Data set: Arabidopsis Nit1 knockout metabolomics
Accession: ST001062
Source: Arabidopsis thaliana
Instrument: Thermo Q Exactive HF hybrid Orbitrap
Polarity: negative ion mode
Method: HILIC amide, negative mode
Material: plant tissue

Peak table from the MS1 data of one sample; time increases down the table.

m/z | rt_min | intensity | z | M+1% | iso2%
134.8936 | 1.48 | 3.5e5 | - | - | -
417.0596 | 1.48 | 2.7e5 | 1 | 15 | -
100.9324 | 1.49 | 2.4e6 | - | - | -
208.9855 | 1.49 | 6.7e5 | 1 | 7 | 32
115.9196 | 1.49 | 6.1e5 | - | - | -
178.0359 | 1.50 | 1.8e6 | 1 | 7 | 9
205.0361 | 1.50 | 1.1e6 | 1 | 8 | -
111.0440 | 1.50 | 4.0e5 | - | - | -
71.0125 | 1.50 | 3.5e5 | - | - | -
117.0546 | 1.51 | 1.2e6 | 1 | 6 | -
155.0341 | 1.51 | 1.1e6 | 1 | 8 | -
144.9225 | 1.51 | 7.3e5 | - | - | -
138.0550 | 1.51 | 4.0e5 | - | - | -
82.9529 | 1.51 | 3.3e6 | - | - | -
144.0445 | 1.51 | 1.3e6 | 1 | 8 | -
61.9871 | 1.52 | 2.4e6 | - | - | -
173.0196 | 1.52 | 6.4e5 | 1 | 6 | -
165.0185 | 1.53 | 1.2e6 | 1 | 9 | -
157.0497 | 1.53 | 6.0e5 | 1 | 8 | -
128.0342 | 1.54 | 2.1e6 | - | - | -
219.0143 | 1.54 | 2.0e6 | - | - | -
191.0014 | 1.54 | 1.8e6 | 1 | 6 | 5
195.8104 | 1.54 | 9.3e5 | - | - | -
101.0232 | 1.54 | 5.9e5 | - | - | -
199.8045 | 1.54 | 5.8e5 | - | - | -
189.0035 | 1.54 | 4.4e5 | 1 | 9 | -
97.0647 | 1.54 | 2.7e5 | - | - | -
159.0654 | 1.54 | 2.2e5 | - | - | -
99.0439 | 1.55 | 3.9e5 | - | - | -
143.0340 | 1.55 | 2.8e5 | - | - | -
137.0234 | 1.56 | 3.1e6 | 1 | 8 | -
93.0333 | 1.56 | 2.3e5 | - | - | -
161.0447 | 1.56 | 2.3e5 | - | - | -
145.0496 | 1.57 | 4.0e6 | 1 | 7 | 1
415.0741 | 1.57 | 7.9e5 | 1 | 17 | 32
235.9967 | 1.57 | 5.2e5 | - | - | -
169.0399 | 1.57 | 5.2e5 | 1 | 8 | -
442.0930 | 1.57 | 3.9e5 | - | - | -
185.0172 | 1.57 | 3.2e5 | 1 | 10 | 15
71.0125 | 1.58 | 1.9e6 | 1 | 4 | -
100.0028 | 1.58 | 3.4e5 | - | - | -
425.1030 | 1.59 | 1.9e6 | 1 | 20 | 3
197.8074 | 1.59 | 1.2e6 | - | - | -
463.0590 | 1.59 | 6.3e5 | - | - | -
99.0076 | 1.59 | 3.6e5 | - | - | -
100.0028 | 1.60 | 1.4e6 | 1 | 4 | -
172.0244 | 1.60 | 4.5e5 | 1 | 7 | -
235.0207 | 1.60 | 2.3e5 | - | - | -
72.9918 | 1.61 | 2.3e6 | 1 | 2 | -
255.9867 | 1.61 | 2.2e5 | - | - | -
184.0609 | 1.64 | 7.6e5 | 1 | 10 | -
137.0345 | 1.64 | 6.0e5 | - | - | -
136.8620 | 1.64 | 1.4e6 | - | - | -
155.8732 | 1.64 | 6.9e5 | - | - | -
232.7638 | 1.64 | 6.7e5 | - | - | -
188.8969 | 1.64 | 5.2e5 | - | - | -
98.9056 | 1.64 | 5.0e5 | - | - | -
234.7613 | 1.64 | 4.8e5 | - | - | -
99.0075 | 1.64 | 4.7e5 | - | - | -
123.9010 | 1.64 | 4.2e5 | - | - | -
230.7662 | 1.64 | 4.0e5 | - | - | -
256.9707 | 1.64 | 3.9e5 | - | - | -
108.9344 | 1.64 | 3.8e5 | - | - | -
157.8712 | 1.64 | 3.6e5 | - | - | -
180.9228 | 1.64 | 3.5e5 | - | - | -
221.8003 | 1.64 | 2.8e5 | - | - | -
182.9207 | 1.64 | 2.4e5 | - | - | -
225.7957 | 1.64 | 2.3e5 | - | - | -
283.9817 | 1.65 | 1.6e6 | 1 | 8 | 33
388.0445 | 1.65 | 1.5e6 | 1 | 16 | 30
350.0884 | 1.65 | 1.2e6 | 1 | 18 | -
244.0615 | 1.65 | 7.6e5 | 1 | 12 | -
340.0595 | 1.65 | 6.8e5 | 1 | 16 | 29
304.0829 | 1.65 | 5.4e5 | 1 | 20 | -
186.1129 | 1.65 | 4.7e5 | 1 | 11 | -
223.7981 | 1.65 | 4.3e5 | - | - | -
367.0786 | 1.65 | 4.3e5 | - | - | -
137.0243 | 1.65 | 3.4e5 | - | - | -
190.8940 | 1.65 | 3.3e5 | - | - | -
316.0312 | 1.65 | 3.0e5 | 1 | 16 | -
451.0289 | 1.65 | 2.4e5 | - | - | -
204.8710 | 1.65 | 2.3e5 | - | - | -
368.0812 | 1.66 | 1.2e6 | 1 | 17 | 1
190.0504 | 1.66 | 3.5e5 | - | - | -
171.0114 | 1.67 | 2.4e5 | - | - | -
71.0125 | 1.67 | 1.2e6 | - | - | -
61.9870 | 1.68 | 2.8e6 | - | - | -
103.0389 | 1.68 | 2.3e6 | 1 | 5 | -
159.0654 | 1.68 | 6.8e5 | 1 | 9 | -
116.0059 | 1.68 | 4.9e5 | - | - | -
127.0026 | 1.68 | 3.6e5 | 1 | 9 | -
285.0189 | 1.68 | 2.9e5 | 1 | 16 | -
73.0282 | 1.68 | 2.3e5 | - | - | -
320.0777 | 1.69 | 3.6e6 | 1 | 16 | 2
404.0393 | 1.69 | 2.4e6 | 1 | 17 | 33
260.0566 | 1.69 | 1.8e6 | 1 | 16 | -
356.0546 | 1.69 | 7.0e5 | 1 | 17 | 27
93.0446 | 1.69 | 6.9e5 | - | - | -
383.0736 | 1.69 | 6.8e5 | 1 | 14 | -
202.0505 | 1.69 | 5.0e5 | 1 | 11 | -
276.0879 | 1.69 | 3.7e5 | 1 | 15 | -
223.0281 | 1.69 | 3.0e5 | - | - | -
127.0026 | 1.71 | 3.2e5 | 1 | 9 | -
380.0990 | 1.71 | 3.1e5 | 1 | 17 | 11
184.0397 | 1.71 | 2.3e5 | - | - | -
61.9870 | 1.72 | 3.0e6 | - | - | -
91.0024 | 1.72 | 1.7e6 | - | - | -
132.8668 | 1.72 | 5.5e5 | - | - | -
165.0549 | 1.74 | 2.4e5 | - | - | -
100.9324 | 1.75 | 2.0e6 | - | - | -
144.9224 | 1.75 | 5.6e5 | - | - | -
99.0075 | 1.75 | 5.0e5 | - | - | -
179.0343 | 1.75 | 3.0e5 | - | - | -
103.0389 | 1.76 | 8.9e5 | 1 | 5 | -
323.1350 | 1.76 | 6.3e5 | 1 | 16 | -
196.0246 | 1.76 | 6.2e5 | 1 | 11 | -
255.8222 | 1.76 | 3.0e5 | - | - | -
82.9528 | 1.77 | 3.2e6 | - | - | -
116.9274 | 1.77 | 4.5e5 | - | - | -
551.1778 | 1.77 | 2.5e5 | - | - | -
223.0358 | 1.79 | 1.2e6 | 1 | 10 | -
168.9901 | 1.79 | 5.7e5 | 1 | 6 | 33
61.9870 | 1.80 | 3.7e6 | - | - | -
193.0171 | 1.80 | 6.9e5 | 1 | 6 | 4
231.0145 | 1.80 | 3.5e5 | 1 | 9 | -
127.0026 | 1.80 | 3.5e5 | - | - | -
90.9847 | 1.80 | 3.2e5 | - | - | -
340.0895 | 1.81 | 1.7e6 | 1 | 13 | 9
171.0655 | 1.81 | 2.8e5 | - | - | -
191.0014 | 1.81 | 2.6e5 | - | - | -
142.9976 | 1.83 | 5.1e5 | - | - | -
110.9568 | 1.83 | 4.2e5 | - | - | -
591.1731 | 1.83 | 3.0e5 | 1 | 29 | 9
112.9869 | 1.83 | 2.4e5 | - | - | -
208.9854 | 1.84 | 6.6e5 | 1 | 7 | 32
403.0440 | 1.84 | 2.7e5 | 1 | 18 | -
305.0703 | 1.84 | 2.3e5 | 1 | 14 | -
162.8382 | 1.86 | 5.2e5 | - | - | -
129.0182 | 1.88 | 1.6e6 | 1 | 6 | -
110.9746 | 1.88 | 1.2e6 | - | - | -
145.0496 | 1.88 | 3.2e5 | - | - | -
293.0881 | 1.88 | 2.4e5 | - | - | -
250.0577 | 1.88 | 2.3e5 | - | - | -
160.8411 | 1.88 | 5.4e5 | - | - | -
376.0663 | 1.88 | 3.3e5 | 1 | 17 | 43
115.0389 | 1.88 | 3.0e5 | - | - | -
325.0787 | 1.89 | 2.0e6 | 1 | 13 | 9
361.0556 | 1.89 | 1.8e6 | 1 | 13 | 36
195.0330 | 1.89 | 8.5e5 | 1 | 6 | 4
147.0475 | 1.89 | 6.8e5 | 1 | 6 | 8
166.0501 | 1.89 | 6.2e5 | 1 | 9 | -
183.0059 | 1.89 | 6.1e5 | - | - | -
309.1194 | 1.89 | 5.0e5 | 1 | 11 | -
114.9848 | 1.89 | 4.3e5 | - | - | -
163.0392 | 1.89 | 4.2e5 | 1 | 12 | -
190.0503 | 1.89 | 3.1e5 | - | - | -
111.0076 | 1.89 | 2.5e5 | - | - | -
129.0182 | 1.90 | 1.9e6 | 1 | 5 | -
147.0289 | 1.90 | 1.0e6 | 1 | 5 | -
74.9897 | 1.90 | 2.8e5 | - | - | -
385.1143 | 1.90 | 2.7e5 | 1 | 22 | -
187.8604 | 1.91 | 7.9e5 | - | - | -
189.8574 | 1.91 | 5.1e5 | - | - | -
388.0745 | 1.93 | 3.7e6 | 1 | 14 | 8
214.8796 | 1.93 | 2.0e6 | 1 | 3 | 33
132.8668 | 1.93 | 1.3e6 | - | - | -
134.8640 | 1.93 | 9.0e5 | - | - | -
136.8621 | 1.93 | 3.6e5 | - | - | -
168.8862 | 1.93 | 2.8e5 | - | - | -
100.9325 | 1.94 | 1.1e6 | - | - | -
301.1195 | 1.94 | 9.5e5 | 1 | 19 | -
403.0854 | 1.94 | 7.8e5 | 1 | 14 | -
110.9745 | 1.94 | 5.9e5 | - | - | -
256.0133 | 1.94 | 3.4e5 | - | - | -
193.0348 | 1.95 | 3.3e6 | 1 | 8 | 3
236.0047 | 1.95 | 1.6e6 | 1 | 7 | -
364.1154 | 1.95 | 1.6e6 | 1 | 16 | -
444.0784 | 1.95 | 5.0e5 | 1 | 21 | -
116.9274 | 1.95 | 3.3e5 | - | - | -
324.0573 | 1.95 | 2.7e5 | - | - | -
402.0716 | 1.95 | 2.5e5 | - | - | -
852.2595 | 1.95 | 2.5e5 | 1 | 35 | -
91.0024 | 1.95 | 1.6e6 | - | - | -
430.0630 | 1.95 | 6.3e5 | - | - | -
815.5002 | 1.95 | 5.8e5 | - | - | -
248.9218 | 1.95 | 4.8e5 | - | - | -
371.0592 | 1.95 | 3.9e5 | - | - | -
210.0251 | 1.97 | 2.4e6 | 1 | 7 | -
294.0469 | 1.97 | 3.4e5 | - | - | -
461.0881 | 1.97 | 2.5e5 | 1 | 32 | -
221.8744 | 1.98 | 3.0e5 | - | - | -
63.9913 | 2.00 | 2.3e6 | - | - | -
129.0182 | 2.00 | 8.7e5 | - | - | -
134.8936 | 2.00 | 3.7e5 | - | - | -
161.9127 | 2.01 | 2.3e6 | - | - | -
463.1462 | 2.01 | 1.7e6 | 1 | 21 | -
385.0749 | 2.01 | 9.2e5 | 1 | 16 | -
367.0785 | 2.01 | 9.0e5 | 1 | 21 | -
431.0776 | 2.01 | 3.1e5 | - | - | -
816.5031 | 2.01 | 3.0e5 | - | - | -
